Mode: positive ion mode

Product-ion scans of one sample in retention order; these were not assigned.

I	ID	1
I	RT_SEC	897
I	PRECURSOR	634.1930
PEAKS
[149.1340 12]
[233.0840 12]
[247.0816 10]
[264.2804 16]
[287.0432 19]
[288.1742 13]
[358.4250 18]
[391.2236 21]
[457.8658 13]
[620.1817 10]
[634.1879 1000]

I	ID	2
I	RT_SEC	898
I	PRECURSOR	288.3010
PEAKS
[70.0690 657]
[71.0898 124]
[88.0801 1000]
[106.0910 919]
[107.9887 42]
[134.9828 70]
[172.0909 41]
[210.2063 58]
[222.9349 41]
[250.9762 234]
[270.2845 152]
[277.1788 41]
[288.2991 668]

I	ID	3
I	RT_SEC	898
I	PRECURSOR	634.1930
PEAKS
[109.1012 31]
[147.0748 35]
[175.0800 18]
[264.2770 84]
[265.2711 18]
[278.2896 36]
[323.3526 25]
[325.1690 17]
[397.0182 17]
[401.9842 53]
[441.0718 18]
[485.1961 30]
[492.1467 19]
[532.1140 18]
[579.3414 20]
[588.5252 17]
[632.1754 17]
[634.1844 1000]

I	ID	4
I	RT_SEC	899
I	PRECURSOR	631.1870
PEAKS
[240.2320 5]
[264.2658 7]
[265.1187 10]
[268.9996 16]
[270.2749 8]
[270.9805 13]
[374.1181 7]
[392.2899 6]
[463.3528 6]
[569.6985 6]
[631.1895 1000]

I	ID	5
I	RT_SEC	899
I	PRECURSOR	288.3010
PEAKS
[70.0689 307]
[71.0737 47]
[85.1082 150]
[86.0654 51]
[88.0806 1000]
[96.0570 53]
[102.0952 148]
[106.0899 380]
[178.9644 55]
[179.0048 41]
[206.0201 46]
[248.9978 140]
[270.2992 111]
[288.3018 339]

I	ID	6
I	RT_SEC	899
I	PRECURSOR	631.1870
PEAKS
[174.8735 8]
[209.0426 10]
[211.1530 7]
[264.2828 11]
[265.0189 12]
[268.9968 15]
[270.9794 14]
[317.2245 17]
[323.1678 7]
[329.9700 10]
[339.0808 7]
[342.0077 19]
[362.0323 9]
[513.4363 9]
[580.6274 11]
[588.4846 9]
[614.6724 7]
[631.1871 1000]

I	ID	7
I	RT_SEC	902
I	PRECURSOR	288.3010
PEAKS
[70.0710 454]
[71.0912 59]
[85.1056 59]
[88.0795 1000]
[106.0903 352]
[107.0829 58]
[124.0957 62]
[178.9719 184]
[192.1050 42]
[192.9877 105]
[203.0117 43]
[204.0042 42]
[248.9856 111]
[250.9733 103]
[268.0057 69]
[270.2889 233]
[271.2869 98]
[288.2980 557]

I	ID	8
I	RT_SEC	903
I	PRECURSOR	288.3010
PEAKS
[70.0704 349]
[71.0928 110]
[85.1036 250]
[86.0687 93]
[88.0805 947]
[89.0890 83]
[102.0918 99]
[106.0892 1000]
[151.1235 69]
[178.9738 134]
[179.0163 126]
[203.0096 99]
[244.2710 101]
[249.0009 416]
[249.9904 101]
[250.0215 172]
[250.9704 170]
[270.2939 408]

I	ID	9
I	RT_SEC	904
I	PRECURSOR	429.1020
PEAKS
[73.0499 438]
[83.0904 246]
[105.0720 421]
[120.1011 307]
[121.0941 500]
[133.0969 246]
[147.0687 1000]
[151.0537 272]
[165.0664 263]
[179.1343 272]
[209.1385 272]
[211.0039 246]
[267.0099 667]
[311.3051 421]
[324.9789 412]
[325.0050 509]
[326.9920 597]
[341.0280 658]

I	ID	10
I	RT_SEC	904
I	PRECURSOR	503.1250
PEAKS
[73.0509 83]
[147.0714 445]
[149.0541 275]
[190.9936 90]
[207.0445 65]
[249.0007 116]
[265.0299 312]
[266.0241 120]
[281.0590 1000]
[282.0624 63]
[283.0636 142]
[326.9709 129]
[327.9795 46]
[328.9689 122]
[444.1648 42]
[461.9719 76]
[462.1761 46]
[463.1951 64]

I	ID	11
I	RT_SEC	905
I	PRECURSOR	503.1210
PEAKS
[73.0484 393]
[147.0712 630]
[148.0772 286]
[149.0509 478]
[216.8453 112]
[221.0907 147]
[248.9960 142]
[265.0321 558]
[266.0269 147]
[267.0141 532]
[281.0588 1000]
[282.0561 258]
[283.0605 196]
[299.0781 123]
[326.9697 586]
[327.9863 102]
[328.9776 157]
[401.0022 110]

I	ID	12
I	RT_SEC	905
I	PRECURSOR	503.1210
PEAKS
[73.0517 216]
[147.0719 929]
[149.0513 419]
[149.0733 92]
[209.0434 104]
[221.0923 85]
[248.9868 118]
[249.0017 110]
[265.0276 229]
[266.9994 98]
[281.0578 1000]
[282.0731 81]
[283.0578 149]
[301.0800 84]
[324.9987 98]
[326.9753 324]
[327.9762 175]
[462.1952 180]

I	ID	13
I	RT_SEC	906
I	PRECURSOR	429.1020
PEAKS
[73.0497 132]
[75.0489 72]
[79.0588 129]
[95.0892 72]
[107.0873 337]
[147.0711 1000]
[148.0761 118]
[149.0512 219]
[167.0807 143]
[208.0393 118]
[311.2972 74]
[324.9913 381]
[325.8275 81]
[326.9668 139]
[339.0605 120]
[341.0259 125]
[376.3341 83]
[388.9338 76]

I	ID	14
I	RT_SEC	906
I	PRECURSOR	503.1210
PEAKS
[73.0504 268]
[147.0707 1000]
[148.0760 233]
[149.0495 417]
[150.0532 76]
[207.0420 73]
[221.0811 73]
[265.0276 592]
[265.0527 110]
[266.0345 118]
[267.0139 191]
[281.0604 914]
[282.0568 250]
[283.0583 285]
[324.9975 89]
[326.9781 533]
[341.0223 86]
[462.9643 96]

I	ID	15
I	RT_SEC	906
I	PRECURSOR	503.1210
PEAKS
[73.0490 137]
[147.0708 900]
[149.0647 185]
[207.0271 219]
[221.0962 134]
[248.9956 337]
[252.0067 100]
[265.0346 196]
[266.0338 146]
[281.0597 1000]
[282.0625 180]
[283.0563 178]
[292.9786 182]
[324.9985 112]
[326.9760 460]
[327.9802 168]
[399.0345 96]
[462.1846 128]

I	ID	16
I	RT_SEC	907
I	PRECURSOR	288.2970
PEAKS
[70.0702 368]
[71.0895 108]
[88.0793 1000]
[102.0954 245]
[106.0914 938]
[107.0998 63]
[109.9847 63]
[178.9723 101]
[203.0068 144]
[203.0226 59]
[203.2270 58]
[205.0232 73]
[223.0307 62]
[224.9268 135]
[226.2656 160]
[248.9959 144]
[250.9702 62]
[288.2946 434]

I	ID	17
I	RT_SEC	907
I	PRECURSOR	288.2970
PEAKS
[70.0693 521]
[74.0609 72]
[85.1086 183]
[88.0798 667]
[89.0859 72]
[102.0964 173]
[106.0917 1000]
[150.0719 67]
[195.0044 69]
[203.0054 127]
[205.0202 256]
[206.0263 74]
[222.9474 165]
[249.0009 127]
[250.9782 255]
[270.2830 232]
[272.1506 131]
[288.2973 766]

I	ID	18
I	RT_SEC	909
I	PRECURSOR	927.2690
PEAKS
[927.2704 1000]
[927.5834 5]

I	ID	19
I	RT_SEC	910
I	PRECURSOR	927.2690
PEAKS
[343.0183 5]
[531.3375 7]
[927.2703 1000]

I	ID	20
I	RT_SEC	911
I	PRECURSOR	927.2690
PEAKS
[542.3802 6]
[927.2692 1000]

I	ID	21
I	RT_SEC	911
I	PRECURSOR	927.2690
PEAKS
[927.2693 1000]

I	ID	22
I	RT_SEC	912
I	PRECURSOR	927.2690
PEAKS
[927.2700 1000]

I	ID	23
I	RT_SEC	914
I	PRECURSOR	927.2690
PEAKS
[267.0097 7]
[543.4680 6]
[797.6829 5]
[927.2695 1000]

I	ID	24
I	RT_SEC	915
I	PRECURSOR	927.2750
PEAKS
[245.2863 6]
[253.0197 6]
[283.0576 11]
[357.0692 12]
[927.2708 1000]

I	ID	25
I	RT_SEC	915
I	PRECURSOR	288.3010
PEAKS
[70.0698 652]
[85.1042 74]
[88.0795 1000]
[102.0962 187]
[106.0919 438]
[117.0538 65]
[192.1004 44]
[205.0168 45]
[244.1894 88]
[244.2768 60]
[251.0332 44]
[270.2845 154]
[271.2997 61]
[288.2972 489]

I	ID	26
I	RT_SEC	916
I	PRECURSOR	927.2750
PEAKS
[282.0572 8]
[927.2705 1000]

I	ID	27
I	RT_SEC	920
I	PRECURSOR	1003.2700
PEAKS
[165.1355 7]
[291.2440 11]
[329.2193 12]
[347.2284 9]
[675.4780 16]
[676.4747 11]
[677.4897 8]
[678.5006 6]
[693.4855 21]
[694.4953 17]
[695.4941 10]
[983.7006 17]
[984.7163 16]
[985.7107 6]
[1001.7220 31]
[1003.2689 1000]

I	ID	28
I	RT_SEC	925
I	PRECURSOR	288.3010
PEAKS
[70.0690 389]
[85.1074 89]
[88.0794 1000]
[102.0975 166]
[106.0903 887]
[107.0851 187]
[178.9687 91]
[180.9866 55]
[250.9668 82]
[252.9590 72]
[270.2936 61]
[288.2979 433]

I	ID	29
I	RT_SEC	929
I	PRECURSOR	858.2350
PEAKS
[856.2185 27]
[856.2662 8]
[858.2272 1000]

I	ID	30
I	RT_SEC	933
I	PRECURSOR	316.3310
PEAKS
[70.0685 349]
[84.0447 56]
[85.1053 166]
[88.0798 1000]
[102.0958 92]
[106.0917 894]
[110.9199 60]
[115.0848 62]
[115.9014 81]
[118.9199 110]
[160.0501 64]
[185.0893 145]
[236.1186 114]
[272.8425 56]
[290.2809 67]
[298.3212 285]
[299.3199 131]
[316.3288 861]

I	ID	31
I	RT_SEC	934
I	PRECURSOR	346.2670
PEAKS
[109.0156 30]
[136.0267 30]
[148.0273 20]
[149.0349 426]
[150.0421 106]
[151.0363 23]
[162.0436 238]
[163.0486 33]
[346.2670 1000]

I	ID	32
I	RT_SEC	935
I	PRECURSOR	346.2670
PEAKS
[109.0157 32]
[136.0265 32]
[148.0262 32]
[149.0350 456]
[150.0411 108]
[162.0428 246]
[163.0485 25]
[346.2663 1000]

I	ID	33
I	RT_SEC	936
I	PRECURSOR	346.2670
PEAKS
[109.0154 44]
[136.0270 32]
[148.0278 24]
[149.0346 481]
[150.0401 95]
[162.0432 247]
[163.0487 33]
[176.0605 21]
[346.2671 1000]

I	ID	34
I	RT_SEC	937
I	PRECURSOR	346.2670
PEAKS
[109.0149 33]
[136.0256 20]
[148.0271 20]
[149.0349 484]
[150.0428 67]
[162.0432 232]
[163.0481 29]
[346.2668 1000]

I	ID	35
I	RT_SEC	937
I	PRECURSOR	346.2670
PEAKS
[109.0157 37]
[136.0287 35]
[148.0267 20]
[149.0347 441]
[150.0412 92]
[162.0428 222]
[163.0484 20]
[176.0604 20]
[346.2666 1000]

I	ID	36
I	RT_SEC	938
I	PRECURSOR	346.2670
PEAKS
[109.0170 17]
[117.0637 15]
[148.0271 30]
[149.0348 329]
[150.0402 80]
[151.0338 19]
[162.0436 206]
[163.0473 33]
[164.0390 14]
[176.0625 19]
[346.2660 1000]

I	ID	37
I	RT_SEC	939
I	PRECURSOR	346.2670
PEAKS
[109.0158 35]
[136.0292 24]
[148.0274 16]
[149.0346 391]
[150.0405 122]
[151.0326 27]
[162.0430 208]
[163.0465 36]
[164.0387 19]
[176.0576 26]
[346.2659 1000]

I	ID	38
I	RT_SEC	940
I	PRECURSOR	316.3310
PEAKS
[70.0671 148]
[81.0761 52]
[85.1052 223]
[88.0803 1000]
[106.0910 752]
[107.0955 92]
[116.9081 48]
[117.0658 69]
[120.9828 48]
[124.9745 52]
[175.0874 50]
[213.1236 98]
[218.0903 119]
[237.1468 63]
[244.2712 56]
[270.1768 50]
[298.3157 311]
[316.3278 777]

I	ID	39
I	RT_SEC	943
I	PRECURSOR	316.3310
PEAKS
[70.0700 183]
[72.0849 67]
[87.0493 40]
[88.0797 1000]
[89.0831 99]
[98.9636 48]
[102.0937 271]
[106.0909 399]
[120.9377 54]
[128.1552 50]
[139.9776 43]
[143.0934 42]
[146.9409 43]
[161.0639 46]
[213.1246 74]
[273.3127 53]
[298.3156 373]
[316.3333 439]

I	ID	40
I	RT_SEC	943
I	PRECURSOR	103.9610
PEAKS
[65.0428 319]
[67.0565 194]
[78.0386 181]
[79.0613 542]
[80.0593 153]
[91.0497 153]
[92.0553 1000]
[92.1284 167]
[93.0606 528]

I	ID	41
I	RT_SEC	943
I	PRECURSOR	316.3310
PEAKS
[69.0578 258]
[70.0695 164]
[88.0804 1000]
[89.0825 42]
[89.0905 51]
[90.0995 51]
[102.0974 185]
[106.0909 500]
[107.0951 40]
[141.1382 40]
[174.9823 43]
[205.9442 66]
[258.1330 47]
[262.9864 55]
[278.1443 46]
[298.3084 107]
[316.3310 445]

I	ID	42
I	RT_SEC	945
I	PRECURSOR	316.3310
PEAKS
[70.0694 289]
[71.0885 110]
[85.1089 59]
[86.0645 50]
[88.0794 1000]
[89.0790 72]
[91.0535 54]
[91.0780 130]
[95.0881 88]
[102.0934 122]
[106.0903 719]
[107.0989 47]
[124.9677 49]
[166.1593 47]
[236.1096 76]
[255.2404 94]
[299.3305 50]
[316.3280 637]

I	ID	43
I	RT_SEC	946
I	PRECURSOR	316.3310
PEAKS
[70.0673 227]
[88.0791 1000]
[89.0834 188]
[106.0889 658]
[140.9842 42]
[172.1188 49]
[272.2874 73]
[298.3260 205]
[299.3199 55]
[316.3329 714]

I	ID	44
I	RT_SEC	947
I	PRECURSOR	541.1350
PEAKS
[541.1362 1000]
[541.2042 9]

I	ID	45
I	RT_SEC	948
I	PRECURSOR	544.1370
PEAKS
[543.1351 1000]
[543.1930 6]
[544.1343 613]

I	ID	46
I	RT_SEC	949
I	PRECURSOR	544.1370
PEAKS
[543.1349 1000]
[544.1357 602]

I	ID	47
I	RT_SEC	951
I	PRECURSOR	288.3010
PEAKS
[70.0698 578]
[71.0744 57]
[85.1042 164]
[88.0806 1000]
[102.0951 115]
[106.0916 868]
[107.0962 132]
[131.1684 83]
[146.8436 46]
[203.0065 62]
[205.0206 123]
[210.9921 59]
[244.2823 44]
[248.9954 293]
[250.9976 65]
[252.9493 45]
[270.2798 170]
[288.2993 455]

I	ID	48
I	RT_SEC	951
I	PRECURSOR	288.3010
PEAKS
[70.0702 527]
[85.1045 40]
[88.0795 1000]
[89.0819 53]
[91.0598 41]
[102.0961 137]
[106.0904 501]
[107.0933 47]
[130.0719 53]
[192.9856 87]
[194.9980 104]
[205.0231 99]
[248.9966 263]
[270.2780 53]
[271.2897 66]
[288.3011 489]

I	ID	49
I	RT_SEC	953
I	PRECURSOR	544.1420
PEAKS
[543.1347 1000]
[543.2031 9]
[544.1356 581]

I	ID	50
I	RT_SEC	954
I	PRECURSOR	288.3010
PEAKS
[70.0690 281]
[88.0802 1000]
[102.0987 112]
[106.0905 691]
[107.0905 57]
[203.0068 52]
[204.0059 53]
[205.0223 147]
[248.9892 108]
[249.9955 48]
[254.9756 46]
[270.2885 106]
[271.2780 156]
[274.1924 60]
[288.2993 337]

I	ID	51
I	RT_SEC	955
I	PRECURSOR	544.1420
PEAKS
[543.1345 1000]
[544.1348 604]

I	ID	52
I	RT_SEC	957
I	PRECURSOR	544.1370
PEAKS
[543.1354 1000]
[544.1345 646]

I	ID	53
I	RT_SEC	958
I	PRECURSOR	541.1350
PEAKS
[541.1332 1000]
[541.1994 13]

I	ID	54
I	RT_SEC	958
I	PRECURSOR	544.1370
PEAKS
[273.0345 9]
[544.1346 1000]

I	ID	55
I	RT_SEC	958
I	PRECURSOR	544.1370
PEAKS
[99.0914 10]
[544.1346 1000]

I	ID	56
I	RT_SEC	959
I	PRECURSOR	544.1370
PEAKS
[169.0336 12]
[544.1339 1000]

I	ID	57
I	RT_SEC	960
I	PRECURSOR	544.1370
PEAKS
[328.7037 11]
[371.1736 13]
[431.2065 11]
[544.1339 1000]

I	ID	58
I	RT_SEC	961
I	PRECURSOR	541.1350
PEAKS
[541.1359 1000]
[541.2106 5]
[541.2542 6]

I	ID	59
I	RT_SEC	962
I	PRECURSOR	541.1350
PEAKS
[541.1351 1000]

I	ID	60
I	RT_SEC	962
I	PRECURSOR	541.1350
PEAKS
[283.0597 5]
[541.1357 1000]

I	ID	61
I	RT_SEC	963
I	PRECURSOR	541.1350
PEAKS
[149.0702 5]
[440.8992 8]
[541.1353 1000]

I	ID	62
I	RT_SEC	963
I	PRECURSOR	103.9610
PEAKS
[65.0418 1000]
[66.0519 117]
[67.0634 214]
[77.0378 58]
[77.0453 448]
[79.0557 107]
[80.0496 131]
[92.0547 170]
[93.0621 384]
[93.8876 311]

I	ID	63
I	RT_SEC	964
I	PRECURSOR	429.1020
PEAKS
[73.0515 656]
[74.0400 156]
[75.0310 62]
[95.0913 60]
[131.0388 119]
[133.1031 78]
[138.9867 66]
[147.0719 1000]
[148.0687 91]
[149.0494 536]
[149.0697 110]
[150.0535 135]
[207.0372 146]
[324.9970 397]
[326.0003 112]
[329.0047 86]
[341.0290 236]
[343.0306 64]

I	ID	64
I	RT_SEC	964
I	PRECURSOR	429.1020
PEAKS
[73.0499 841]
[74.0511 140]
[75.0727 69]
[95.0901 103]
[147.0727 1000]
[148.0717 155]
[149.0506 735]
[149.1016 104]
[150.0499 125]
[207.0393 328]
[209.0237 161]
[244.0732 104]
[310.9585 203]
[325.0014 503]
[326.9829 72]
[328.0020 77]
[341.0241 445]
[342.1837 98]

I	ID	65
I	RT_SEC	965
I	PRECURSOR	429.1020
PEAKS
[73.0503 489]
[74.0545 78]
[91.0597 44]
[95.0888 49]
[131.0398 44]
[147.0710 1000]
[148.0695 109]
[149.0504 516]
[150.0533 52]
[191.0108 62]
[207.0392 258]
[209.0285 64]
[324.9929 387]
[325.9946 121]
[326.9837 102]
[341.0323 159]
[342.0284 161]
[343.0337 48]

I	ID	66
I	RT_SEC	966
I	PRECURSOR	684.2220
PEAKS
[73.0508 129]
[147.0710 290]
[149.0508 141]
[207.0395 286]
[208.0389 45]
[209.0177 52]
[221.0918 388]
[222.0940 48]
[225.0521 62]
[267.0081 239]
[268.9926 78]
[281.0602 219]
[324.9958 164]
[341.0281 1000]
[342.0279 266]
[343.0257 111]
[355.0798 134]
[400.9954 116]

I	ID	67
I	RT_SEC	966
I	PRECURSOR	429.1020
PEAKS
[73.0507 710]
[74.0427 44]
[74.0569 56]
[147.0707 1000]
[148.0706 174]
[149.0514 487]
[150.0572 126]
[165.7956 47]
[207.0426 231]
[209.0242 67]
[281.0477 41]
[324.9953 515]
[325.0854 43]
[325.9937 152]
[326.9900 43]
[327.0128 48]
[341.0290 341]
[342.0282 107]

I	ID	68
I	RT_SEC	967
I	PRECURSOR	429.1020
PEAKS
[73.0505 614]
[147.0704 1000]
[148.0721 150]
[149.0503 524]
[150.0506 56]
[191.0071 117]
[207.0361 152]
[208.0457 76]
[324.9982 424]
[325.9983 197]
[326.9905 115]
[341.0277 183]
[342.0292 285]
[343.0261 61]

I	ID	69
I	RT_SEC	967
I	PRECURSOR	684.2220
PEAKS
[73.0509 135]
[147.0713 244]
[149.0506 157]
[207.0396 242]
[221.0914 335]
[222.0917 49]
[225.0520 55]
[267.0074 261]
[268.9897 82]
[281.0600 210]
[282.0620 49]
[324.9971 150]
[341.0286 1000]
[342.0285 230]
[343.0272 97]
[355.0810 124]
[400.9969 104]
[401.9971 47]

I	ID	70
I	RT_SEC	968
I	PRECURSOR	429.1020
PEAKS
[73.0509 743]
[74.0530 102]
[131.0424 63]
[147.0702 1000]
[148.0693 130]
[149.0521 412]
[150.0494 107]
[191.0080 61]
[207.0412 233]
[208.0454 40]
[209.0225 41]
[209.0424 59]
[265.9924 57]
[324.9966 614]
[325.9920 178]
[327.0000 170]
[341.0270 197]
[342.0278 255]

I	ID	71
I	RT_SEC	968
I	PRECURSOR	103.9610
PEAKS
[65.0444 175]
[66.0520 182]
[70.9209 175]
[77.0416 198]
[89.0413 182]
[91.0481 349]
[91.0602 349]
[92.0521 1000]
[93.0647 603]

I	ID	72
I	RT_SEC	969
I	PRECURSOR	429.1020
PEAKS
[73.0504 626]
[131.0407 109]
[147.0719 1000]
[148.0714 143]
[149.0514 591]
[150.0565 52]
[151.0514 47]
[191.0057 158]
[207.0373 221]
[324.9978 523]
[325.9955 126]
[327.0013 102]
[341.0299 220]
[342.0224 71]
[343.0176 72]

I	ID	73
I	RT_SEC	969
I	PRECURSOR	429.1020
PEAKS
[73.0506 812]
[74.0514 56]
[147.0696 1000]
[148.0742 152]
[149.0509 485]
[150.0424 98]
[191.0125 69]
[207.0398 94]
[225.0440 52]
[226.0425 40]
[324.9998 723]
[325.9942 116]
[326.9962 110]
[341.0288 286]
[343.0154 126]
[359.0305 60]

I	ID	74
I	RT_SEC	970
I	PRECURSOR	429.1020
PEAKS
[73.0503 551]
[74.0495 41]
[95.0890 53]
[147.0717 1000]
[148.0720 159]
[149.0506 495]
[149.0723 56]
[150.0491 85]
[191.0078 105]
[207.0398 236]
[208.0380 51]
[209.0142 58]
[324.9980 566]
[325.9995 96]
[326.9947 54]
[341.0259 284]
[342.0230 71]
[360.0285 89]
